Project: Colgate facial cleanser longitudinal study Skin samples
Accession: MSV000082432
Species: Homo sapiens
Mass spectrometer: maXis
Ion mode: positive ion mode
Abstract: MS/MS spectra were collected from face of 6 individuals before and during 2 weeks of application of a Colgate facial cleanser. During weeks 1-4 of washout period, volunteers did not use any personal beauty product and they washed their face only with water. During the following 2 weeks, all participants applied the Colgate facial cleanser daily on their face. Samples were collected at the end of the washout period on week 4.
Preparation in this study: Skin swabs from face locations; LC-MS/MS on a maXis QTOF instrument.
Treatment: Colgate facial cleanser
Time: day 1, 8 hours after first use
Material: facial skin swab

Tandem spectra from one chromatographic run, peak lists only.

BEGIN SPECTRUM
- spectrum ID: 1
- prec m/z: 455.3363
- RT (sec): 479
 m/z (Th) abundance
  455.333       100
  453.338        32
  125.095        12
  413.264        10
  163.118         9
  191.181         9
  109.094         7
   95.050         7
  417.300         7
  437.364         7
  192.147         7
  159.115         6
  453.387         6
  173.125         6
  200.108         6
  263.159         6
  197.132         6
  163.145         6
  165.121         5
  211.135         5
  371.303         5
  123.116         5
  251.121         5
  213.133         5
  217.154         5
  235.134         5
  153.131         5
  437.299         5
END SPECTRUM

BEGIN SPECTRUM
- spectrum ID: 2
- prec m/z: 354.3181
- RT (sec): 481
 m/z (Th) abundance
  331.305       100
  354.317        37
   95.084        36
  133.106        27
  237.113        19
  336.307        18
  168.041        18
  331.266        18
  337.305        16
  214.139        15
  293.142        15
  313.290        15
  332.293        13
  307.272        12
  335.192        12
  101.059        12
  335.265        11
  253.150        10
  332.683         4
  135.076         3
END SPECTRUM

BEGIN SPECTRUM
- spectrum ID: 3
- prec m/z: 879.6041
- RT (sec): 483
 m/z (Th) abundance
  879.602       100
  262.249         3
  877.609         3
  877.549         2
  312.298         2
  397.326         1
  311.296         1
  876.610         1
  875.637         1
  875.582         1
  429.262         1
  833.606         1
  351.157         1
  277.170         1
  876.668         1
  127.075         1
  207.174         1
  860.591         1
  534.500         1
  289.178         1
  629.420         1
  489.386         1
  858.584         1
  385.197         1
  205.125         1
  100.983         1
  181.053         1
  477.402         1
END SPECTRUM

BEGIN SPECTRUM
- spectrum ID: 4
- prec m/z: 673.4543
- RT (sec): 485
 m/z (Th) abundance
  673.451       100
  615.443         8
  201.132         5
  205.128         5
  671.502         5
  671.471         5
  311.295         4
  120.095         4
  235.210         4
  309.204         4
  311.252         4
  157.123         4
  262.222         4
  312.291         4
  379.324         4
  407.208         4
  184.104         4
  577.457         4
  617.303         4
  269.206         4
  428.380         4
  439.378         4
  451.272         4
  179.114         4
  414.233         4
  437.351         3
  389.174         3
  535.369         3
END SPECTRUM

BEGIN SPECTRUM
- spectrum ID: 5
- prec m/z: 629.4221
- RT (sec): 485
 m/z (Th) abundance
  629.428       100
  571.420        14
  363.169         6
  627.448         6
  190.110         3
  339.248         3
  166.117         3
   81.028         3
  101.061         3
  381.345         3
  261.172         2
  608.455         2
  319.127         2
  217.146         2
  144.074         2
  314.247         2
  128.075         2
  347.154         2
  411.364         2
  345.207         2
   95.084         2
  203.136         2
  116.033         2
  376.196         2
  175.122         2
  293.177         2
  612.525         2
  205.122         2
END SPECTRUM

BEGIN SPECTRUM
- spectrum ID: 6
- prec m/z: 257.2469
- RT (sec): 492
 m/z (Th) abundance
  257.249       100
  229.217        41
  103.075         9
  241.099         9
  203.176         8
  215.210         8
  113.098         7
  139.110         7
  158.119         7
   97.097         6
  230.223         6
  247.229         5
  116.076         5
  212.239         5
  123.091         5
  209.185         4
  230.196         3
END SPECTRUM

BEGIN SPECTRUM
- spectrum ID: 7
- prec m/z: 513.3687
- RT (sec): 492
 m/z (Th) abundance
  513.375       100
  258.252        12
  257.239        12
  117.093        10
  389.283         9
  229.217         8
  297.210         6
  174.123         6
  467.382         6
  215.097         5
  279.087         5
  111.115         5
  177.168         5
  266.242         5
  494.455         5
  256.260         5
  481.312         5
  209.121         5
  121.063         4
  112.121         4
  510.357         4
  510.169         4
  123.080         4
  167.111         4
  495.400         4
  101.093         4
  300.188         4
  337.260         4
END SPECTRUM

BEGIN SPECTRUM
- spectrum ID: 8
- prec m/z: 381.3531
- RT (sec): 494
 m/z (Th) abundance
  127.074       100
  379.169        82
  365.319        73
  219.208        67
  339.239        65
  123.113        56
  177.161        55
  364.370        54
  261.250        50
   83.057        46
  188.106        45
  201.161        45
  221.197        45
  233.191        45
  303.179        37
  131.139        36
  125.132        31
  329.324        31
   94.067        28
   85.087        25
  378.910        20
  379.319        14
  363.349        11
END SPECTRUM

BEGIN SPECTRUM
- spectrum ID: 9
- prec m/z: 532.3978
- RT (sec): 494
 m/z (Th) abundance
  532.391       100
  529.396        45
  305.210        28
  530.384        28
  119.090        26
  211.137        24
  287.197        23
  101.059        20
   90.091        19
   85.097        18
   87.047        18
  291.222        17
  273.109        16
  431.326        16
  333.212        16
  330.221        15
  507.119        15
  225.110        15
  529.435        15
  376.296        14
  390.249        14
  189.093        13
  207.141        13
  513.418        13
  233.106        13
  272.255        13
  313.257        13
  417.330        13
END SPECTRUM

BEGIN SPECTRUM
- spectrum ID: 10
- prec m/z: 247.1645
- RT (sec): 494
 m/z (Th) abundance
  124.087       100
  247.168        52
  206.133        15
  176.149        12
  190.114        11
  189.106         8
END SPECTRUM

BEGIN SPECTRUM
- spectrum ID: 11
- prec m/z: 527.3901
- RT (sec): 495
 m/z (Th) abundance
  527.390       100
  524.851        18
  525.371        14
  161.131        12
  175.140        11
  333.236        11
  197.188        10
   95.086        10
  310.266        10
  507.247        10
  127.072         9
  221.146         9
  104.071         9
  325.305         9
  255.223         8
  379.315         8
  273.240         7
  294.053         7
  135.118         7
  274.256         7
  257.250         7
  509.391         7
  181.123         7
  209.076         7
  524.545         7
  219.139         6
  525.428         6
  525.479         6
END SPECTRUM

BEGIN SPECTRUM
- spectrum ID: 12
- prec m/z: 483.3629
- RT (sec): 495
 m/z (Th) abundance
  481.365       100
  483.364        94
  480.379        12
   87.043        10
  173.151         8
  177.160         8
  325.247         8
  321.215         8
  350.283         7
  444.345         7
  201.114         7
  125.055         6
  185.114         6
  171.100         6
  480.344         6
  265.247         6
  435.285         6
  277.220         5
  254.164         5
  257.244         5
  263.199         5
  417.332         5
  383.333         5
  481.299         5
  481.278         5
  427.311         4
  481.230         4
  133.086         4
END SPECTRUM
